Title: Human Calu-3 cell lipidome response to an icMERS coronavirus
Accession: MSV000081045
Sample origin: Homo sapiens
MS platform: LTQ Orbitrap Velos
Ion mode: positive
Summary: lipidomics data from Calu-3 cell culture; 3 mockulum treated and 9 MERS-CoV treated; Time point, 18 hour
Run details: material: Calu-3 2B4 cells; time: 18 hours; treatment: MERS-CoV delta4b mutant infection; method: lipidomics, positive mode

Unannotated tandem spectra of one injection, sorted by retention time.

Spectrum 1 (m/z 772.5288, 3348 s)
strong (>30%): 729.5712
medium (5-30%): 649.5945 631.6010 183.9943
weak (<5%): 489.2708 412.2962 386.2885 184.9900

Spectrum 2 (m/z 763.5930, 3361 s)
strong (>30%): 185.0242 184.0334
medium (5-30%): 186.0109
weak (<5%): 187.0425

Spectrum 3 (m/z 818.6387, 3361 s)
strong (>30%): 760.6284 759.5925 633.6614 183.9621
medium (5-30%): 758.6553 677.4333 619.6918
weak (<5%): 800.6881 635.5836 632.7416 631.6871 506.3361 504.5035 309.3584

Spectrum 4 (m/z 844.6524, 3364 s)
strong (>30%): 184.0733
medium (5-30%): 785.5306 661.5451 146.9814
weak (<5%): 764.6721 762.5087 639.5594 578.1755 413.6626 243.2843 202.2153 182.8581 125.0012 98.1053

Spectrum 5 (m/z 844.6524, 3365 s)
strong (>30%): 786.6445 785.5779 659.6420
medium (5-30%): 784.6232 661.6655 184.0351
weak (<5%): 826.8827 826.2662 787.2985 762.5491 746.4863 703.6125 658.5270

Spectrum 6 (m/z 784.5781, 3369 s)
strong (>30%): 725.5005 724.4968 601.5074 600.5042 578.5226 184.0735 146.9819
medium (5-30%): 784.5751 723.4911 599.5011 579.5264 577.5185 147.9853
weak (<5%): 468.2568

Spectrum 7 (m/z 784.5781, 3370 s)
strong (>30%): 725.4998 724.5678
medium (5-30%): 723.6060 601.5567 600.5837
weak (<5%): 599.5970 183.9867

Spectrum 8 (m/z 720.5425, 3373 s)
strong (>30%): 184.0734
medium (5-30%): 579.5261 186.0778 185.0769
weak (<5%): 124.9997

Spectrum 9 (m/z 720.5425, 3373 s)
strong (>30%): 579.6154
medium (5-30%): 578.7034 577.6530 184.0092

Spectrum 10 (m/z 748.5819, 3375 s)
strong (>30%): 184.0086
medium (5-30%): 705.5928 385.3073 364.2948
weak (<5%): 730.6229 704.6019 607.5924

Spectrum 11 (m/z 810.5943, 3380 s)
strong (>30%): 751.5842 750.6818
medium (5-30%): 749.8832 627.6833 626.6819 184.0408
weak (<5%): 625.7184

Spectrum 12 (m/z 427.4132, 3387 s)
strong (>30%): 409.4138
medium (5-30%): 355.3430 315.2018 269.2262
weak (<5%): 410.4211 287.2503 157.0592 129.0675
